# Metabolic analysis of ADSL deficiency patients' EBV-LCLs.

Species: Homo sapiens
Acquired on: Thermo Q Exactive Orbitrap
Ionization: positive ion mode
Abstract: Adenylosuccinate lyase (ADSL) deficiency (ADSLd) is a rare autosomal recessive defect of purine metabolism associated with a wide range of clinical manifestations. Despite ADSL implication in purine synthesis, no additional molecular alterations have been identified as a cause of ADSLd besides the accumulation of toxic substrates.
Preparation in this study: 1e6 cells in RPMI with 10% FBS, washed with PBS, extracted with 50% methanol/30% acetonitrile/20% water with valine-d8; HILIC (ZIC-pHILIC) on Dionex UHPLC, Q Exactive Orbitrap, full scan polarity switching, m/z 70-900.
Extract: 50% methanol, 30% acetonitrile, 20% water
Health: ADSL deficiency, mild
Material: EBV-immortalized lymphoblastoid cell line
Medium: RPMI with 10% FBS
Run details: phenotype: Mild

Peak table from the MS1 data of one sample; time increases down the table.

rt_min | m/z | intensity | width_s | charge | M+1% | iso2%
5.95 | 217.118 | 9.0e4 | 32 | - | - | -
5.95 | 171.105 | 8.5e4 | 14 | - | - | -
5.95 | 211.144 | 8.0e4 | 77 | - | - | -
5.97 | 356.218 | 1.9e5 | 21 | - | - | -
5.97 | 118.082 | 1.2e5 | 15 | - | - | -
5.97 | 212.081 | 1.2e5 | 15 | - | - | -
5.97 | 251.175 | 1.2e5 | 14 | - | - | -
5.97 | 155.118 | 1.0e5 | 4 | - | - | -
5.99 | 126.132 | 7.9e5 | 10 | - | - | -
5.99 | 337.224 | 1.9e5 | 21 | - | - | -
5.99 | 168.069 | 1.7e5 | 6 | - | - | -
5.99 | 257.074 | 1.3e5 | 13 | - | - | -
5.99 | 381.188 | 1.2e5 | 19 | - | - | -
5.99 | 412.351 | 1.0e5 | 18 | - | - | -
6.01 | 154.134 | 1.1e5 | 18 | - | - | -
6.01 | 211.127 | 9.0e4 | 11 | - | - | -
6.03 | 210.093 | 5.1e5 | 19 | - | - | -
6.03 | 126.097 | 2.6e5 | 8 | - | - | -
6.03 | 126.174 | 2.5e5 | 6 | - | - | -
6.03 | 228.123 | 2.4e5 | 24 | - | - | -
6.03 | 191.111 | 2.3e5 | 92 | - | - | -
6.03 | 317.211 | 2.0e5 | 11 | - | - | -
6.03 | 456.131 | 1.4e5 | 11 | - | - | -
6.03 | 166.072 | 1.1e5 | 11 | - | - | -
6.03 | 162.050 | 1.0e5 | 10 | - | - | -
6.03 | 118.073 | 9.5e4 | 13 | - | - | -
6.03 | 212.109 | 9.0e4 | 21 | - | - | -
6.03 | 211.108 | 8.8e4 | 28 | - | - | -
6.03 | 126.111 | 8.8e4 | 9 | - | - | -
6.03 | 247.129 | 8.8e4 | 28 | - | - | -
6.05 | 126.140 | 5.6e5 | 20 | - | - | -
6.05 | 170.100 | 4.9e5 | 20 | - | - | -
6.05 | 452.137 | 3.7e5 | 24 | 1 | 23 | 109
6.05 | 126.143 | 3.5e5 | 18 | - | - | -
6.05 | 139.018 | 3.5e5 | 52 | - | - | -
6.05 | 144.102 | 3.1e5 | 35 | - | - | -
6.05 | 200.173 | 2.4e5 | 91 | - | - | -
6.05 | 276.065 | 2.2e5 | 16 | - | - | -
6.05 | 118.082 | 1.3e5 | 15 | - | - | -
6.05 | 220.106 | 1.3e5 | 21 | - | - | -
6.05 | 115.076 | 1.1e5 | 39 | - | - | -
6.05 | 254.139 | 9.9e4 | 93 | - | - | -
6.05 | 546.488 | 9.6e4 | 26 | - | - | -
6.05 | 316.057 | 9.3e4 | 14 | - | - | -
6.05 | 423.175 | 9.0e4 | 5 | - | - | -
6.07 | 159.113 | 3.3e5 | 19 | - | - | -
6.07 | 214.099 | 3.1e5 | 40 | - | - | -
6.07 | 224.128 | 2.9e5 | 25 | - | - | -
6.07 | 176.092 | 1.7e5 | 30 | - | - | -
6.07 | 210.170 | 1.4e5 | 14 | - | - | -
6.07 | 243.134 | 8.6e4 | 23 | - | - | -
6.07 | 314.179 | 8.3e4 | 9 | - | - | -
6.09 | 508.347 | 3.2e5 | 21 | 1 | 39 | -
6.09 | 206.102 | 2.9e5 | 38 | - | - | -
6.09 | 383.218 | 2.1e5 | 35 | - | - | -
6.09 | 312.180 | 1.5e5 | 6 | - | - | -
6.09 | 760.583 | 1.4e5 | 23 | - | - | -
6.09 | 140.068 | 1.3e5 | 11 | - | - | -
6.09 | 180.159 | 1.1e5 | 13 | - | - | -
6.09 | 786.599 | 8.8e4 | 19 | - | - | -
6.09 | 218.102 | 8.3e4 | 11 | - | - | -
6.09 | 131.082 | 8.0e4 | 20 | - | - | -
6.11 | 130.086 | 6.1e5 | 24 | - | - | -
6.11 | 103.125 | 4.9e5 | 20 | - | - | -
6.11 | 168.166 | 3.1e5 | 20 | - | - | -
6.11 | 98.984 | 2.5e5 | 15 | - | - | -
6.11 | 79.125 | 2.5e5 | 19 | - | - | -
6.11 | 212.179 | 7.8e4 | 26 | - | - | -
6.13 | 126.130 | 3.4e5 | 19 | - | - | -
6.13 | 126.175 | 3.4e5 | 10 | - | - | -
6.13 | 365.271 | 2.6e5 | 19 | - | - | -
6.13 | 126.147 | 2.3e5 | 15 | - | - | -
6.13 | 212.105 | 2.2e5 | 14 | - | - | -
6.13 | 126.129 | 2.1e5 | 19 | - | - | -
6.13 | 199.127 | 1.3e5 | 18 | - | - | -
6.13 | 168.102 | 9.0e4 | 5 | - | - | -
6.16 | 126.122 | 5.2e5 | 9 | - | - | -
6.16 | 126.152 | 2.8e5 | 9 | - | - | -
6.16 | 212.063 | 1.4e5 | 6 | - | - | -
6.16 | 438.305 | 1.3e5 | 9 | - | - | -
6.16 | 456.131 | 1.2e5 | 6 | - | - | -
6.16 | 167.107 | 1.1e5 | 71 | - | - | -
6.16 | 126.118 | 8.9e4 | 18 | - | - | -
6.18 | 172.133 | 1.2e5 | 6 | - | - | -
6.18 | 570.457 | 8.1e4 | 20 | - | - | -
6.20 | 70.065 | 4.6e5 | 5 | - | - | -
6.20 | 212.085 | 2.4e5 | 42 | - | - | -
6.20 | 202.107 | 1.5e5 | 95 | - | - | -
6.20 | 246.134 | 1.3e5 | 8 | - | - | -
6.20 | 240.171 | 1.2e5 | 39 | - | - | -
6.20 | 232.118 | 1.1e5 | 20 | - | - | -
6.20 | 103.087 | 1.1e5 | 8 | - | - | -
6.20 | 155.082 | 1.0e5 | 24 | - | - | -
6.20 | 406.203 | 1.0e5 | 8 | - | - | -
6.20 | 394.189 | 9.3e4 | 24 | - | - | -
6.20 | 296.150 | 8.9e4 | 13 | - | - | -
6.20 | 209.092 | 8.9e4 | 11 | - | - | -
6.22 | 194.102 | 5.3e5 | 21 | - | - | -
6.22 | 86.096 | 4.3e5 | 20 | - | - | -
6.22 | 273.167 | 3.5e5 | 8 | - | - | -
6.22 | 125.107 | 2.6e5 | 34 | - | - | -
6.22 | 94.065 | 1.9e5 | 31 | - | - | -
6.22 | 120.102 | 1.4e5 | 8 | - | - | -
6.22 | 228.059 | 1.2e5 | 6 | - | - | -
6.22 | 191.128 | 1.1e5 | 10 | - | - | -
6.22 | 264.159 | 1.1e5 | 9 | - | - | -
6.22 | 126.066 | 9.5e4 | 13 | - | - | -
6.22 | 314.161 | 8.5e4 | 23 | - | - | -
6.22 | 161.092 | 8.4e4 | 91 | - | - | -
6.22 | 84.057 | 8.1e4 | 13 | - | - | -
6.24 | 105.042 | 4.7e5 | 16 | - | - | -
6.24 | 215.125 | 4.0e5 | 8 | - | - | -
6.24 | 194.118 | 3.8e5 | 235 | - | - | -
6.24 | 105.074 | 3.3e5 | 226 | - | - | -
6.24 | 171.096 | 2.9e5 | 16 | - | - | -
6.24 | 203.103 | 1.7e5 | 29 | - | - | -
6.24 | 244.129 | 1.5e5 | 8 | - | - | -
6.24 | 286.201 | 1.2e5 | 6 | - | - | -
6.24 | 181.122 | 1.2e5 | 9 | - | - | -
6.24 | 216.123 | 1.1e5 | 84 | - | - | -
6.24 | 235.154 | 1.1e5 | 8 | - | - | -
6.24 | 225.123 | 1.1e5 | 8 | - | - | -
6.24 | 320.243 | 1.1e5 | 13 | - | - | -
6.24 | 142.117 | 1.0e5 | 4 | - | - | -
6.24 | 223.169 | 9.7e4 | 13 | - | - | -
6.24 | 268.104 | 9.1e4 | 16 | - | - | -
6.24 | 684.202 | 8.0e4 | 14 | - | - | -
6.26 | 109.076 | 1.2e5 | 11 | - | - | -
6.26 | 188.128 | 8.7e4 | 8 | - | - | -
6.26 | 252.159 | 7.8e4 | 19 | - | - | -
6.28 | 130.159 | 9.3e5 | 19 | - | - | -
6.28 | 98.984 | 2.7e5 | 15 | - | - | -
6.28 | 198.185 | 1.4e5 | 18 | - | - | -
6.28 | 439.382 | 1.2e5 | 9 | - | - | -
6.28 | 277.949 | 1.2e5 | 14 | - | - | -
6.28 | 302.147 | 9.6e4 | 33 | - | - | -
6.28 | 179.128 | 9.4e4 | 19 | - | - | -
6.28 | 122.071 | 9.4e4 | 6 | - | - | -
6.30 | 101.060 | 1.9e5 | 11 | - | - | -
6.30 | 446.065 | 1.7e5 | 26 | - | - | -
6.30 | 177.055 | 1.2e5 | 11 | - | - | -
6.30 | 181.008 | 9.1e4 | 13 | - | - | -
6.30 | 145.134 | 9.0e4 | 26 | - | - | -
6.32 | 185.165 | 2.9e5 | 16 | - | - | -
6.32 | 443.074 | 1.4e5 | 5 | - | - | -
6.32 | 168.123 | 1.2e5 | 10 | - | - | -
6.32 | 138.055 | 1.2e5 | 14 | - | - | -
6.32 | 140.071 | 1.1e5 | 8 | - | - | -
6.32 | 199.181 | 1.1e5 | 11 | - | - | -
6.36 | 444.068 | 6.9e5 | 23 | - | - | -
6.36 | 349.994 | 1.5e5 | 11 | - | - | -
6.39 | 292.036 | 2.2e5 | 20 | - | - | -
6.41 | 160.097 | 6.3e5 | 34 | - | - | -
6.41 | 355.186 | 7.9e4 | 14 | - | - | -
6.43 | 192.074 | 3.0e5 | 15 | - | - | -
6.43 | 193.095 | 2.6e5 | 44 | - | - | -
6.45 | 116.079 | 7.4e5 | 11 | - | - | -
6.45 | 116.034 | 4.0e5 | 29 | - | - | -
6.45 | 445.165 | 2.5e5 | 19 | - | - | -
6.45 | 255.967 | 1.7e5 | 6 | - | - | -
6.45 | 156.138 | 1.6e5 | 28 | - | - | -
6.47 | 355.206 | 2.3e5 | 21 | - | - | -
6.47 | 253.970 | 1.9e5 | 30 | - | - | -
6.49 | 80.049 | 2.3e5 | 21 | - | - | -
6.49 | 311.074 | 1.8e5 | 15 | - | - | -
6.49 | 95.024 | 1.8e5 | 8 | - | - | -
6.51 | 116.077 | 8.9e5 | 30 | - | - | -
6.51 | 116.062 | 7.6e5 | 18 | - | - | -
6.51 | 498.281 | 3.6e5 | 23 | - | - | -
6.51 | 229.141 | 2.0e5 | 21 | - | - | -
6.51 | 201.061 | 1.3e5 | 11 | - | - | -
6.51 | 171.117 | 1.2e5 | 8 | - | - | -
6.53 | 309.148 | 8.2e5 | 16 | - | - | -
6.53 | 253.116 | 7.3e5 | 15 | - | - | -
6.53 | 80.948 | 3.9e5 | 18 | - | - | -
6.53 | 270.148 | 1.0e5 | 8 | - | - | -
6.55 | 117.077 | 6.6e5 | 28 | - | - | -
6.55 | 442.072 | 6.3e5 | 26 | - | - | -
6.55 | 138.066 | 3.7e5 | 163 | - | - | -
6.55 | 333.056 | 2.8e5 | 23 | - | - | -
6.55 | 115.768 | 2.7e5 | 11 | - | - | -
6.55 | 116.375 | 1.2e5 | 26 | - | - | -
6.55 | 196.011 | 8.0e4 | 20 | - | - | -
6.59 | 116.086 | 9.5e5 | 13 | - | - | -
6.59 | 198.089 | 3.5e5 | 10 | - | - | -
6.59 | 297.080 | 1.2e5 | 24 | - | - | -
6.59 | 310.151 | 1.0e5 | 11 | - | - | -
6.62 | 116.090 | 4.4e5 | 13 | - | - | -
6.62 | 116.172 | 3.2e5 | 20 | - | - | -
6.62 | 94.065 | 2.3e5 | 8 | - | - | -
6.62 | 275.097 | 1.9e5 | 13 | - | - | -
6.64 | 156.102 | 9.1e5 | 24 | - | - | -
6.64 | 196.080 | 2.6e5 | 18 | - | - | -
6.64 | 98.060 | 2.4e5 | 9 | - | - | -
6.64 | 108.081 | 2.2e5 | 217 | - | - | -
6.66 | 116.087 | 5.8e5 | 6 | - | - | -
6.66 | 213.094 | 2.2e5 | 87 | - | - | -
6.66 | 255.967 | 8.5e4 | 18 | - | - | -
6.68 | 354.202 | 7.7e5 | 31 | - | - | -
6.68 | 212.084 | 2.4e5 | 29 | - | - | -
